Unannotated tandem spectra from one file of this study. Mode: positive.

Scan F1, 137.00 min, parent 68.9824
41.0398 89
53.0394 100
53.0675 6

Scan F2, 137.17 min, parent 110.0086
67.0407 10
68.9816 100
69.9322 14

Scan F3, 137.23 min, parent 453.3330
64.9773 5
71.0830 2
73.0751 2
85.1031 10
90.9766 24
102.9271 5
186.9385 2
187.0357 100
188.0337 2
214.9083 4
263.8568 3
273.7941 15
274.7930 9
289.7831 9
305.1651 2
315.1931 15
317.2102 9
318.7931 87
319.7956 47
359.7928 11
363.7844 51
364.7818 2
368.1730 3
379.1610 3
406.7910 5
408.7859 44

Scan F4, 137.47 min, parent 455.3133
100.1135 6
187.0323 7
235.1258 10
274.7924 4
297.1306 8
315.1480 3
319.7951 2
319.9518 17
320.0140 1
324.8400 6
329.1698 9
335.2535 5
339.1450 2
365.7920 9
393.2749 3
409.7881 4
409.8199 1
410.7863 18
455.3129 100

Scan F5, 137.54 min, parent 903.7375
46.0660 100
903.7382 64

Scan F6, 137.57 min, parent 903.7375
46.0658 100
47.0693 5
903.7380 53

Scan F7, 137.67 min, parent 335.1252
90.9809 20
113.0570 100
113.0797 13
186.8575 11
206.1112 26
216.0449 48
226.8972 47
228.9831 27
229.7959 10
236.0478 26
255.0417 57
331.1308 4

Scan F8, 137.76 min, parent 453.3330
95.0581 6
97.0236 2
100.1131 3
133.0968 3
187.0349 100
218.8694 2
226.9426 4
229.8006 4
262.8536 12
273.7899 8
273.9383 3
274.8025 8
289.7843 16
313.2700 3
318.7905 31
319.0538 9
319.7988 6
363.7881 35
371.0388 3
378.7885 7
379.7842 9
379.8751 3
393.8394 6
407.7957 4
408.7881 51
422.2784 6
453.3353 24

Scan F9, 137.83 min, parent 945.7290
88.1141 12
100.1110 8
100.1338 1
101.1152 5
226.9507 11
273.9465 6
280.8387 3
472.9080 1
578.5242 1
641.4774 3
674.8868 3
675.1108 1
731.8615 2
741.8204 1
809.8134 2
866.6436 2
866.7079 1
877.9126 1
878.4813 2
945.7296 100

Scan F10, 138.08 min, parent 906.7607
57.9333 1
100.1092 5
121.0514 2
200.9464 4
226.9459 2
352.9109 3
362.9203 4
430.8036 3
430.9089 23
431.0258 1
498.8888 2
507.4042 2
566.7980 1
566.8854 5
603.5128 1
621.7601 3
623.4956 2
626.5134 2
627.5132 5
634.8269 1
634.9493 1
635.9208 3
703.8607 4
729.6849 1
770.5633 2
770.8674 1
799.8375 1
829.6948 2
838.5151 1
838.7953 1
839.0182 4
872.5482 5
872.9890 4
873.2365 3
906.7534 100

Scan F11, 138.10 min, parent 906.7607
100.1133 7
220.9312 10
226.9481 7
226.9790 1
313.2458 3
406.8309 6
416.2812 2
429.0867 1
488.8799 1
498.8966 3
550.8480 3
566.8806 4
601.5084 4
602.5293 2
619.7695 4
629.5502 4
632.5573 5
634.7832 5
635.9222 1
692.8248 3
699.8392 1
702.8701 1
756.1157 2
756.7886 1
770.8452 1
779.4941 2
829.6760 4
906.7542 100

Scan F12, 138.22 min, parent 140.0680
51.9414 12
53.9475 9
54.9474 86
55.9463 15
57.9346 18
67.9353 19
83.9297 100
94.9432 13
95.0604 8
96.0774 7
98.9580 4
111.9326 7
140.0676 3

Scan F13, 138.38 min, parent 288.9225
71.0852 5
73.0274 21
90.9767 100
91.0052 2
106.0837 7
112.9875 13
150.8751 14
166.8699 26
166.9220 7
167.0316 6
168.8694 11
178.8700 16
182.8967 15
190.1221 5
196.8827 23
219.0256 12
242.8932 6
243.1798 12
253.2331 7
257.2610 4

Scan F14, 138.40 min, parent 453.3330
45.0321 8
64.9773 3
180.9536 3
187.0351 100
188.0422 7
211.8723 4
239.0289 9
273.7944 13
274.8006 11
289.7873 32
316.7979 3
316.9776 3
318.7925 54
319.7917 29
335.7410 5
363.7860 40
379.7762 28
408.7857 64
421.3988 2
453.3328 60

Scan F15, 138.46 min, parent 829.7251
64.9775 7
90.9755 1
156.1354 4
165.0963 1
184.0691 7
194.0873 10
226.9528 3
288.9241 2
299.1198 1
429.3286 5
431.9806 3
434.9126 1
450.2184 3
531.3961 2
547.4031 1
551.3954 6
551.4822 5
558.8372 2
563.4095 2
565.4195 4
573.4938 5
626.4694 1
626.7935 3
626.8364 5
649.3754 1
693.7806 1
761.8071 2
768.3429 3
770.4869 2
770.5283 1
780.5580 1
801.7082 6
829.7222 100

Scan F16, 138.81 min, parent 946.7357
90.0907 7
100.1103 6
134.0468 1
226.9453 5
325.0045 4
372.8731 1
376.9322 4
430.9112 2
586.2443 3
627.4470 1
674.8359 4
696.7603 1
743.3484 5
787.7092 3
810.5052 5
811.4188 9
811.6563 3
879.7350 29
911.6622 2
920.6909 3
946.7332 100

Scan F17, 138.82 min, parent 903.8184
46.0654 100
81.0692 3
367.2820 3
576.5017 3
602.5219 3
603.5166 4
605.5421 3
627.5329 5
667.5192 3
768.4399 3

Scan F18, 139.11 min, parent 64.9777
64.9292 100

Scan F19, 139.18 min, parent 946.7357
89.1145 2
90.0893 3
100.1128 18
339.2624 6
355.2867 2
452.8517 2
462.8831 6
494.1314 4
615.4824 2
675.6271 3
707.1916 2
794.6897 3
837.5775 4
862.4468 1
878.6370 5
879.7366 13
900.8877 1
901.3678 5
946.7328 100

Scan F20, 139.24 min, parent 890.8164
46.0654 100
47.0690 11
226.9481 6
228.2118 5
343.3092 2
369.3488 4
485.1363 2
550.7510 3
550.8683 7
560.8223 5
602.5225 2
890.8166 7

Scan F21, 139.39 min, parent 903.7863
46.0655 100
108.0895 4
147.1143 5
266.2498 7
294.9334 4
339.2820 3
522.4731 3
602.5226 16
603.5232 18
604.4449 4
604.5292 22
605.5511 5
606.4931 2
606.5400 5
606.5608 4
647.4868 4
695.5998 5
745.5816 3
833.5676 2
886.7723 3

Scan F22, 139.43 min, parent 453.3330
64.9767 12
69.0680 10
90.9776 33
172.8642 16
174.8789 20
177.1115 7
187.0354 100
188.0419 8
219.1715 3
262.8587 8
271.0267 5
273.7924 37
274.7992 10
280.9393 9
289.7885 16
290.9211 11
305.2874 8
309.8244 4
317.0299 4
318.7878 40
319.0745 2
319.7954 10
351.2099 8
359.1608 6
363.7890 53
363.8539 2
363.9124 2
365.7597 3
379.7819 4
385.1639 5
407.7312 3
408.7901 55
453.3361 59

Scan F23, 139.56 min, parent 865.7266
69.0710 5
123.1151 4
413.2310 6
415.1338 5
442.8553 4
463.6607 2
466.8862 3
525.8828 2
562.4932 2
564.5025 8
565.5015 16
566.5209 16
568.5302 3
575.4987 4
576.5016 4
578.5230 5
579.5238 10
580.8805 2
590.5060 7
591.0111 2
592.5056 3
592.5345 2
593.5242 4
594.4976 3
597.4766 8
605.5418 3
606.5001 1
606.5428 8
607.5441 4
609.4665 8
732.5776 2
762.8077 1
797.5133 7
826.6932 2
852.9553 2
865.7226 100

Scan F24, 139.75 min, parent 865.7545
81.0685 30
210.9069 12
328.2962 14
526.7745 20
564.5043 48
565.5156 38
566.1636 3
566.2100 5
566.5128 48
566.9475 9
567.5209 33
575.5043 5
577.5058 24
578.5217 12
579.5272 6
580.1972 4
580.5162 26
585.4814 6
590.5044 5
590.5418 3
591.4433 14
591.5239 100
592.5352 45
592.6014 5
593.8196 12
602.7698 17
605.5498 9
606.5427 39
651.1924 4
684.6925 6
749.0934 4
799.1098 17
812.8412 3
847.5699 6

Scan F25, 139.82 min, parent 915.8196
109.9836 3
123.8377 3
226.9530 13
264.2654 15
265.2731 8
318.2128 11
423.5006 2
430.9057 6
469.3269 1
484.3776 2
505.9739 10
508.9394 1
578.5099 9
599.5035 1
601.5070 2
642.9681 13
645.4991 1
667.0038 2
712.8355 6
779.9394 4
780.5501 12
819.9533 5
848.7046 2
851.2999 3
880.7567 3
882.0210 2
897.8738 25
915.8161 100

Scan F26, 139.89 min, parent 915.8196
100.1135 4
262.0468 8
272.2443 9
272.2598 6
430.9113 8
519.1696 2
545.4539 15
575.7833 1
576.8519 1
600.5020 8
600.5720 1
601.5092 6
602.5309 3
604.5405 6
605.5365 10
612.8009 6
614.6103 3
615.6295 8
615.9219 2
617.4322 2
618.5337 11
619.5553 8
632.6367 12
725.0910 7
780.5315 6
812.6149 2
814.2217 3
854.8112 15
870.2744 2
884.7610 4
897.8853 20
898.3743 1
898.5141 2
898.8853 18
915.8209 100

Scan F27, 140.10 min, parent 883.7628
174.0774 4
226.9503 4
237.1825 2
243.2072 2
261.2210 4
303.2307 3
307.2648 2
333.3106 6
339.2944 6
352.2516 2
421.3309 2
443.3887 3
471.4446 2
487.3688 6
499.4380 5
505.3795 2
510.4587 2
511.1655 4
531.4307 5
545.4609 3
545.4937 3
591.5342 4
599.4926 3
601.5215 18
602.5154 3
603.5338 14
605.5540 5
612.5291 2
643.5609 3
644.5665 3
749.0946 2
785.6867 4
865.5740 2
865.7590 7
866.7595 3
883.7648 100

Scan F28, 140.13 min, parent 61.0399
44.0133 55
44.0516 14
45.0530 100
46.0591 23

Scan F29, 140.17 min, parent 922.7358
59.0484 3
236.9644 1
321.9264 1
336.9226 1
378.9045 1
387.2909 3
437.1808 1
517.8690 1
544.4703 1
546.9544 1
596.3796 1
651.5436 2
718.3886 1
719.9487 1
789.9763 1
805.5626 1
891.0144 1
905.0414 1
922.7327 100

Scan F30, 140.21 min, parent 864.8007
149.1302 11
158.9607 11
202.2120 3
245.2285 6
325.1585 7
388.8587 7
495.3918 5
549.4858 5
563.5034 9
564.5082 90
565.5059 100
566.5254 11
567.5103 4
568.4467 3
568.5356 4
576.5078 18
577.5106 18
578.5193 25
579.5222 73
585.5186 7
589.5203 26
590.5205 37
591.5223 41
592.5287 28
592.8309 8
604.5303 22
605.5455 23
606.1897 3
606.4097 4
607.5635 8
633.5621 14
687.8313 6
808.1093 11
829.7352 6
847.7758 12
864.7900 55

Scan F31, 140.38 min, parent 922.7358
433.9179 1
461.9954 1
530.5210 1
650.7765 1
650.8621 1
651.5677 1
677.9800 2
718.8358 1
791.0402 1
846.7013 1
922.7322 100

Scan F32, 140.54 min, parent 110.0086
56.0499 16
67.0431 8
68.9827 100
86.9934 26
93.0438 4
94.0465 9

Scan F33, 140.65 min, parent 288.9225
64.9783 19
69.0707 20
80.9402 5
87.9813 7
90.9765 100
110.9734 5
112.9688 4
112.9909 4
136.8761 4
143.0010 2
163.1129 5
166.8713 8
180.8878 6
196.8820 3
205.0204 4
213.9178 6

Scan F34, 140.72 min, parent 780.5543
51.9528 5
86.0939 1
90.9762 19
97.0994 15
118.1208 37
135.1154 18
173.1527 13
184.0638 4
251.1242 12
330.9091 2
362.9128 3
430.9178 1
440.8802 13
456.8293 1
594.8657 5
597.4926 3
635.0365 5
644.8552 16
660.2850 4
721.4841 11
722.4668 8
780.5490 100

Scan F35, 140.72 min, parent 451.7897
58.0745 28
71.0837 26
89.0618 9
90.9764 30
158.9952 19
184.1108 5
218.8639 13
227.1173 19
227.1457 3
231.9469 11
271.7923 3
286.9264 16
287.7782 3
287.9550 6
288.1736 4
288.9238 3
316.7918 100
335.9236 17
356.2963 6
361.7912 40
362.8045 5
365.1738 9
388.0851 24
406.7867 36
406.8562 4
411.1387 3
420.3171 15

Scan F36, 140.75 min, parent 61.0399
44.0142 100
44.1450 6
45.0545 45
45.3515 11
46.1279 13

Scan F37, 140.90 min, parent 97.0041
54.9389 44
55.9456 70
64.9777 100
71.0103 62

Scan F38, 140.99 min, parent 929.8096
46.0658 100
47.0689 3

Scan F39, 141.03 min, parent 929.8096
46.0658 100
47.0694 8

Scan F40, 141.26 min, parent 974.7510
90.0908 17
158.9604 3
226.9498 5
372.2852 2
430.9181 8
439.2056 2
498.8912 5
566.8292 4
629.5409 3
659.2569 3
674.5969 6
702.8500 3
770.8444 3
782.7792 3
869.7125 3
873.5937 2
904.8314 4
906.6809 4
906.7604 100
906.8931 3
907.2977 4
907.5766 2
907.7568 18
908.4217 3
909.1369 2
933.5145 2
947.0792 4
957.7878 6
974.7510 2

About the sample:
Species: Homo sapiens
Mass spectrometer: 6545 Q-TOF LC/MS
Project: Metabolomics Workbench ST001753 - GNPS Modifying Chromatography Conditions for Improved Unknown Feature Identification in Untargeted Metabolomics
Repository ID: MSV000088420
